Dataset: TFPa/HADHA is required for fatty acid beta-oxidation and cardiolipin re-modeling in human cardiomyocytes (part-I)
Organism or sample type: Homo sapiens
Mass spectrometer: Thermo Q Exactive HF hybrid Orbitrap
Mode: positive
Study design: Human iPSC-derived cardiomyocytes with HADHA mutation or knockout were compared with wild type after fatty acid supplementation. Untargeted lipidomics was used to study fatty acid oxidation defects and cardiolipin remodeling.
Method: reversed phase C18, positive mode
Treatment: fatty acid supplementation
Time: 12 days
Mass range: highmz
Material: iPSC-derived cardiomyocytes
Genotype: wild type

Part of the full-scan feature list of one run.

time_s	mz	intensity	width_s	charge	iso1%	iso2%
289	1628.0852	1.8e5	1	-	-	-
290	1485.1415	3.4e5	3	1	91	-
290	1572.1319	2.9e5	3	1	76	-
290	1584.1179	2.4e5	5	-	-	-
290	1566.4443	3.7e5	6	-	-	-
290	1609.0650	3.1e5	3	1	131	-
290	1520.1239	2.6e5	2	-	-	-
290	1629.1271	1.6e5	3	-	-	-
291	1635.0837	4.2e5	4	1	153	87
291	1955.8978	3.5e5	4	-	-	-
291	1496.0832	3.2e5	4	-	-	-
291	1997.8785	1.7e5	3	-	-	-
291	1600.6241	1.4e5	3	1	156	-
292	1588.6169	4.1e5	5	1	81	-
292	1978.3827	2.6e5	3	-	-	-
292	1614.6019	2.1e5	3	-	-	-
292	1454.0508	3.8e5	2	1	109	59
292	1965.8980	3.3e5	2	2	123	-
292	1953.3805	2.7e5	4	-	-	-
292	1986.3714	2.6e5	2	-	-	-
292	1974.3831	2.6e5	3	-	-	-
292	1583.5917	2.3e5	3	-	-	-
292	1208.8396	1.9e5	2	-	-	-
292	1495.0791	1.8e5	4	-	-	-
293	1600.0898	3.7e5	2	1	100	95
293	1700.0968	3.5e5	2	1	83	-
293	1642.1763	3.5e5	2	-	-	-
293	1562.6096	2.9e5	3	-	-	-
293	1604.0987	2.8e5	3	-	-	-
293	1985.8743	2.5e5	2	-	-	-
293	1529.0750	4.1e5	3	-	-	-
293	1644.0948	3.7e5	2	-	-	-
293	1478.1169	1.9e5	2	-	-	-
293	1967.3833	1.3e5	2	-	-	-
294	1968.4006	3.2e5	6	-	-	-
294	1971.8864	2.2e5	8	-	-	-
294	1593.5967	1.9e5	3	-	-	-
294	1987.3877	2.4e5	4	-	-	-
294	1929.3918	2.3e5	5	-	-	-
295	1957.3941	3.3e5	6	1	113	-
295	1487.0806	2.8e5	4	1	135	-
295	1948.8794	2.6e5	9	1	118	-
295	1920.9070	4.3e5	3	2	131	-
295	1935.8973	4.1e5	4	1	57	93
295	1578.1307	3.7e5	3	-	-	-
295	1934.3937	3.2e5	5	-	-	-
296	1566.5969	3.9e5	3	1	89	-
296	1913.8697	1.6e5	4	2	241	-
296	1926.8745	1.5e5	8	-	-	-
296	1921.8884	3.7e5	2	2	134	-
296	1939.3836	3.2e5	6	1	95	-
296	1941.8856	3.2e5	4	2	210	-
296	1929.8781	3.1e5	7	2	120	-
296	1958.8862	3.0e5	7	-	-	-
296	1961.8801	2.2e5	9	2	182	-
296	1459.0638	1.9e5	3	-	-	-
296	1956.3823	1.4e5	5	-	-	-
297	1578.6031	2.5e5	6	-	-	-
298	1627.0886	3.4e5	4	-	-	-
298	1970.3836	1.7e5	2	-	-	-
298	1601.0754	3.0e5	3	-	-	-
298	1947.3818	2.3e5	5	-	-	-
298	1959.9029	1.7e5	8	-	-	-
298	1561.5776	1.5e5	5	-	-	-
299	1542.3736	3.7e5	3	1	94	-
299	1542.5959	2.8e5	3	-	-	-
299	1580.6252	2.3e5	3	-	-	-
299	1937.3787	2.2e5	2	1	101	-
299	1595.6034	1.8e5	4	-	-	-
299	1985.8814	1.6e5	3	-	-	-
299	1587.0823	1.6e5	5	-	-	-
299	1973.3873	1.5e5	3	-	-	-
299	1604.6130	1.4e5	3	-	-	-
299	1555.6100	3.6e5	4	-	-	-
299	1553.0485	3.6e5	2	-	-	-
299	1577.6313	3.4e5	2	-	-	-
299	1566.6399	3.3e5	4	-	-	-
299	1624.1509	3.1e5	3	-	-	-
299	1543.2632	2.3e5	3	-	-	-
299	1952.3791	2.3e5	11	1	64	-
299	1949.3899	2.3e5	10	-	-	-
299	1557.6050	2.3e5	5	1	77	-
299	1626.2011	2.0e5	3	1	135	66
299	1608.1093	2.0e5	5	-	-	-
299	1965.3956	1.9e5	2	-	-	-
299	1939.8630	1.8e5	4	-	-	-
299	1628.0941	1.8e5	5	-	-	-
299	1614.1293	1.7e5	5	1	107	-
299	1967.3810	1.5e5	2	-	-	-
299	1642.1698	1.5e5	2	-	-	-
299	1986.3752	1.4e5	2	-	-	-
299	1955.3643	1.4e5	7	-	-	-
299	1489.0442	1.4e5	2	-	-	-
299	1650.0825	1.3e5	3	-	-	-
299	1970.8720	1.3e5	5	-	-	-
299	1512.0921	1.3e5	2	-	-	-
299	1982.3773	1.3e5	2	-	-	-
299	1987.8748	1.3e5	3	-	-	-
300	1595.0829	3.3e5	5	-	-	-
300	1579.6405	2.7e5	2	2	151	-
300	1927.8832	2.5e5	3	-	-	-
300	1952.8743	2.0e5	3	1	86	-
300	1593.6073	2.0e5	4	-	-	-
300	1460.0612	2.0e5	7	1	74	-
300	1963.3779	1.6e5	5	-	-	-
300	1941.3843	1.5e5	2	-	-	-
300	1606.6001	1.3e5	2	-	-	-
300	1967.8684	1.2e5	2	-	-	-
300	1963.8842	1.2e5	3	1	127	-
300	1906.3460	1.1e5	2	-	-	-
300	1983.9024	1.1e5	2	-	-	-
300	1671.1327	1.1e5	5	1	99	-
300	1603.6148	7.8e4	4	-	-	-
300	1502.0151	4.3e5	3	1	86	-
300	1590.6427	3.6e5	1	-	-	-
300	1569.6084	3.4e5	3	1	68	-
300	1472.0625	3.1e5	4	-	-	-
300	1938.8703	2.6e5	4	1	60	57
300	1927.3722	2.2e5	3	-	-	-
300	1546.5816	2.0e5	4	-	-	-
300	1975.3866	1.9e5	2	-	-	-
300	1959.8724	1.4e5	3	2	146	-
300	1915.8624	1.4e5	3	1	129	90
300	1976.8825	1.3e5	3	-	-	-
300	1977.8594	1.3e5	5	-	-	-
300	1203.8285	1.3e5	3	-	-	-
300	1200.3602	1.2e5	2	-	-	-
300	1572.5831	1.1e5	5	-	-	-
300	1972.3918	1.1e5	3	-	-	-
300	1979.3582	1.1e5	3	1	105	-
300	1430.0257	1.0e5	2	-	-	-
300	1596.6196	1.0e5	3	-	-	-
300	1613.0677	9.1e4	3	-	-	-
300	1228.8350	8.5e4	1	-	-	-
300	1495.0654	7.7e4	3	-	-	-
300	1600.5948	4.8e4	3	-	-	-
301	1608.5985	9.9e4	3	2	104	-
301	1581.6180	2.0e5	3	1	120	-
301	1644.2009	1.2e5	3	1	128	-
301	1929.3581	1.2e5	2	-	-	-
301	1603.0758	1.2e5	4	-	-	-
301	1594.5884	1.2e5	3	-	-	-
301	1210.8535	7.8e4	3	-	-	-
301	1640.1589	7.8e4	2	-	-	-
301	1625.5803	6.3e4	3	-	-	-
301	1611.5877	6.1e4	3	-	-	-
301	1905.3572	5.6e4	4	-	-	-
301	1989.8908	5.1e4	3	-	-	-
302	1695.1428	2.9e5	2	1	109	62
302	1474.0859	2.8e5	6	-	-	-
302	1559.5922	1.9e5	3	1	60	-
302	1651.0791	1.6e5	3	1	105	-
302	1584.5960	1.2e5	5	1	58	-
302	1974.8359	1.1e5	5	-	-	-
302	1918.3626	9.5e4	4	-	-	-
302	1991.3609	8.9e4	8	1	72	-
302	1548.5938	8.2e4	3	-	-	-
302	1610.0601	4.9e4	3	-	-	-
302	1573.5963	1.3e5	3	-	-	-
302	1654.1008	1.2e5	3	-	-	-
302	1966.8519	1.2e5	4	1	98	-
302	1669.1167	9.4e4	2	-	-	-
302	1562.0419	9.1e4	4	-	-	-
302	1969.8436	7.9e4	4	-	-	-
302	1978.8591	6.5e4	2	-	-	-
302	1983.3411	6.4e4	4	-	-	-
302	1486.0923	2.7e5	2	-	-	-
302	1456.0374	2.1e5	4	1	90	-
302	1297.8331	1.4e5	2	1	51	-
302	1450.1149	1.2e5	2	1	92	56
302	1699.0711	1.1e5	2	1	150	-
302	1998.8540	1.0e5	1	-	-	-
302	1571.5790	1.0e5	7	-	-	-
302	1990.8522	9.7e4	3	-	-	-
302	1562.5674	9.7e4	3	-	-	-
302	1281.7985	9.2e4	3	1	28	-
302	1779.1601	8.8e4	2	-	-	-
302	1586.0581	8.4e4	3	-	-	-
302	1992.8508	6.7e4	5	-	-	-
302	1982.8495	5.6e4	4	-	-	-
302	1602.5616	5.4e4	3	-	-	-
302	1271.8152	5.1e4	2	-	-	-
303	1536.0847	4.1e5	3	-	-	-
303	1949.8368	1.0e5	2	-	-	-
303	1969.3398	7.1e4	2	-	-	-
303	1329.8018	3.8e4	3	-	-	-
303	1937.8374	2.3e5	2	1	83	-
303	1988.3640	9.7e4	5	-	-	-
303	1566.5670	9.3e4	3	-	-	-
303	1558.5620	4.9e4	2	-	-	-
303	1525.5610	4.7e4	4	-	-	-
304	1933.3528	1.6e5	4	1	104	-
304	1972.8504	6.1e4	3	-	-	-
304	1947.8723	3.0e5	3	1	65	54
304	1955.8826	3.0e5	3	1	78	75
304	1458.1309	2.5e5	3	1	100	45
304	1477.1433	2.0e5	5	-	-	-
304	1911.3589	1.1e5	4	1	101	91
304	1549.5862	7.0e4	5	-	-	-
304	1580.5702	6.8e4	2	-	-	-
305	1947.3671	3.9e5	3	-	-	-
305	1498.1158	3.0e5	4	1	90	-
305	1532.3592	3.0e5	3	1	100	51
305	1934.8686	2.9e5	3	1	119	67
305	1944.8835	2.8e5	4	1	131	-
305	1938.3575	2.8e5	3	-	-	-
305	1534.3197	2.4e5	4	-	-	-
305	1966.3811	2.2e5	3	-	-	-
305	1561.6139	2.1e5	4	-	-	-
305	1577.6031	2.0e5	4	-	-	-
305	1943.3642	1.9e5	5	2	150	-
305	1951.8699	1.8e5	3	-	-	-
305	1567.5882	1.8e5	2	-	-	-
305	1550.5795	1.7e5	4	1	98	-
305	1586.5993	1.6e5	4	1	133	56
305	1575.5844	1.4e5	9	-	-	-
305	1538.5845	1.3e5	2	2	160	-
305	1902.3418	1.3e5	3	-	-	-
305	1543.5961	1.2e5	3	-	-	-
305	1583.6030	1.1e5	3	1	144	-
305	1578.5836	1.0e5	4	-	-	-
305	1902.8411	3.8e4	3	-	-	-
305	1550.3754	4.2e5	3	1	97	45
305	1432.0350	3.8e5	3	1	79	44
305	1572.6172	3.6e5	3	1	107	-
305	1554.5916	3.2e5	2	1	86	38
305	1552.6067	2.8e5	4	1	65	-
305	1955.3851	2.8e5	2	1	110	-
305	1965.8757	2.1e5	3	1	73	77
305	1538.0639	2.1e5	3	1	103	-
305	1945.3611	2.0e5	6	2	187	-
305	1926.8588	1.7e5	4	2	136	-
305	1931.8716	1.7e5	7	1	76	-
305	1569.6031	1.6e5	3	-	-	-
305	1931.3673	1.6e5	3	-	-	-
305	1921.3579	1.5e5	4	2	138	-
305	1550.4426	1.5e5	2	-	-	-
305	1569.2712	1.5e5	3	-	-	-
305	1940.3745	1.5e5	3	1	74	-
305	1918.8617	1.4e5	3	-	-	-
305	1925.3574	1.4e5	3	1	148	-
305	1910.8581	1.3e5	3	-	-	-
305	1627.1831	1.3e5	3	-	-	-
305	1596.6005	1.2e5	3	-	-	-
305	1529.5766	1.1e5	4	-	-	-
306	1464.0408	2.9e5	3	1	98	59
306	1964.3872	2.5e5	3	-	-	-
306	1590.6128	1.9e5	4	-	-	-
306	1968.3715	1.8e5	4	1	106	77
306	1581.6222	1.7e5	3	-	-	-
306	1637.1005	1.6e5	7	-	-	-
306	1979.8749	1.6e5	2	1	76	84
306	1307.8177	1.5e5	4	1	53	-
306	1950.3699	1.5e5	3	1	100	-
306	1962.8822	1.4e5	2	-	-	-
306	1970.8731	1.3e5	3	1	103	-
306	1625.0594	1.2e5	3	-	-	-
306	1990.3664	1.2e5	3	-	-	-
306	1496.0605	1.1e5	3	1	77	-
306	1521.0956	1.1e5	6	-	-	-
306	1607.5992	1.1e5	3	1	99	-
306	1587.0838	1.1e5	2	2	193	-
306	1547.5927	1.1e5	3	-	-	-
306	1494.0775	1.1e5	3	-	-	-
306	1202.8588	4.7e4	5	-	-	-
306	1988.8691	3.9e4	5	-	-	-
306	1621.1129	3.6e5	3	1	140	-
306	1510.1095	3.5e5	2	-	-	-
306	1626.0720	2.0e5	4	-	-	-
306	1994.3642	1.3e5	3	1	82	-
306	1984.8692	1.1e5	3	-	-	-
306	1598.5985	1.1e5	3	-	-	-
307	1642.1031	1.6e5	3	1	80	75
307	1975.3326	8.2e4	5	1	144	-
307	1638.1031	1.0e5	6	-	-	-
308	1540.0996	4.0e5	4	1	99	-
308	1231.7626	2.4e5	3	1	53	-
308	1458.0506	2.1e5	2	1	81	-
308	1703.1312	1.9e5	3	1	89	42
308	1866.2630	1.5e5	2	1	117	57
308	1687.1348	1.0e5	3	1	99	-
308	1610.5958	8.2e4	5	2	235	-
308	1996.3677	7.3e4	6	-	-	-
308	1632.5935	7.2e4	5	-	-	-
308	1206.8616	6.7e4	2	-	-	-
308	1601.5921	6.5e4	4	-	-	-
308	1217.7849	5.6e4	3	1	94	-
308	1577.4058	5.5e4	2	-	-	-
308	1650.0896	3.4e5	5	1	134	-
308	1597.1877	2.9e5	3	-	-	-
308	1490.0617	2.5e5	6	1	88	50
308	1612.0915	2.3e5	5	-	-	-
308	1646.1275	1.7e5	6	1	90	-
308	1672.0707	1.3e5	3	1	79	83
308	1986.8776	1.2e5	6	-	-	-
308	1592.5935	1.0e5	2	-	-	-
308	1998.3608	1.0e5	2	-	-	-
308	1626.5931	9.8e4	5	-	-	-
308	1997.8640	9.5e4	2	-	-	-
308	1579.5822	9.4e4	6	-	-	-
308	1996.3869	9.4e4	4	-	-	-
308	1649.1412	8.7e4	2	-	-	-
308	1993.3602	8.5e4	5	-	-	-
308	1795.2435	7.5e4	2	-	-	-
308	1619.6038	6.8e4	3	-	-	-
308	1604.5951	6.6e4	3	-	-	-
308	1697.0675	6.0e4	4	-	-	-
308	1228.3273	5.5e4	4	-	-	-
308	1662.5879	5.5e4	4	-	-	-
308	1628.6013	4.8e4	7	1	149	-
308	1241.8353	3.8e4	2	-	-	-
309	1977.3994	1.0e5	4	-	-	-
309	1638.5964	6.0e4	3	1	91	-
309	1646.5890	5.0e4	2	1	101	-
309	1664.1073	4.6e4	2	-	-	-
309	1516.0753	3.3e5	3	1	103	49
309	1548.0985	3.3e5	2	1	97	-
309	1588.0782	2.3e5	4	1	110	-
309	1601.0602	1.2e5	3	-	-	-
309	1987.3793	9.0e4	4	1	103	93
309	1621.5928	8.3e4	4	1	67	-
309	1996.8855	8.3e4	4	2	136	-
309	1985.8953	7.8e4	5	2	128	-
309	1924.8841	6.8e4	2	1	90	-
309	1619.0781	5.8e4	5	-	-	-
310	1565.1713	3.9e5	3	-	-	-
310	1507.0571	2.5e5	2	-	-	-
310	1610.1745	2.4e5	3	1	128	-
310	1257.7917	1.8e5	4	-	-	-
310	1974.8693	1.4e5	4	1	89	-
310	1965.9023	1.3e5	3	1	52	-
310	1593.1443	1.2e5	6	-	-	-
310	1560.4002	1.2e5	2	-	-	-
310	1974.3925	1.1e5	4	1	93	104
310	1279.7829	1.1e5	3	1	66	48
310	1962.3885	1.1e5	5	1	94	-
310	1663.0831	9.9e4	3	-	-	-
310	1624.6038	9.0e4	6	-	-	-
310	1951.3956	8.8e4	4	2	125	-
310	1985.8732	8.8e4	5	-	-	-
310	1950.8809	8.7e4	3	1	126	-
310	1668.1111	8.7e4	4	1	73	-
310	1600.5962	8.2e4	7	1	117	-
310	1948.3736	8.0e4	3	1	137	-
310	1953.8961	7.8e4	3	1	117	-
310	1207.3639	7.7e4	2	2	82	-
310	1229.8342	7.5e4	4	-	-	-
310	1948.8805	7.1e4	3	2	155	-
310	1959.3797	7.1e4	2	-	-	-
310	1585.5949	6.9e4	4	-	-	-
310	1978.9000	6.8e4	3	-	-	-
310	1983.8987	6.7e4	5	-	-	-
310	1259.7977	6.1e4	3	-	-	-
310	1998.8815	5.7e4	6	-	-	-
310	1545.6325	1.5e5	3	-	-	-
310	1553.6241	1.3e5	2	-	-	-
310	1616.1377	1.2e5	3	1	135	-
310	1972.8867	1.1e5	4	-	-	-
310	1938.3832	9.1e4	2	1	114	-
310	1543.5907	8.3e4	2	1	148	-
310	1611.6004	7.4e4	5	1	127	81
310	1586.6200	7.0e4	4	-	-	-
310	1929.9035	6.9e4	4	1	83	-
310	1620.5949	6.5e4	3	2	171	-
310	1927.3764	5.0e4	3	2	163	-
311	1590.0931	1.7e5	2	1	100	-
311	1536.3949	1.6e5	3	1	74	-
311	1547.1601	1.5e5	3	-	-	-
311	1556.6214	1.4e5	1	1	117	-
311	1569.6159	1.4e5	3	-	-	-
311	1578.6284	1.3e5	3	1	92	108
311	1564.6103	1.3e5	2	1	83	-
311	1987.8871	1.2e5	4	1	75	-
311	1962.8844	1.2e5	4	-	-	-
311	1590.6219	1.2e5	1	2	149	-
311	1929.3914	1.1e5	2	-	-	-
311	1969.8814	1.1e5	4	-	-	-
311	1983.3706	1.0e5	7	1	83	106
311	1600.6266	1.0e5	4	1	95	-
311	1596.0788	9.5e4	2	-	-	-
311	1960.8925	9.2e4	3	2	125	-
311	1614.5960	9.0e4	5	1	108	98
311	1597.6061	8.9e4	3	-	-	-
311	1958.8886	8.7e4	2	-	-	-
311	1995.8749	8.6e4	4	-	-	-
311	1571.6431	8.5e4	5	-	-	-
311	1638.1227	8.5e4	4	-	-	-
311	1933.9006	8.1e4	1	-	-	-
311	1609.5944	8.1e4	5	-	-	-
311	1978.3886	8.0e4	3	-	-	-
311	1936.9023	7.8e4	3	1	118	89
311	1574.6223	7.8e4	3	1	90	-
311	1628.6184	7.8e4	3	-	-	-
311	1222.3331	7.6e4	2	1	65	-
311	1992.8726	7.0e4	5	-	-	-
311	1942.3993	6.9e4	3	-	-	-
311	1630.6049	6.9e4	3	-	-	-
311	1561.6100	6.7e4	2	1	95	-
311	1214.3180	6.3e4	2	-	-	-
311	1537.2846	6.1e4	2	-	-	-
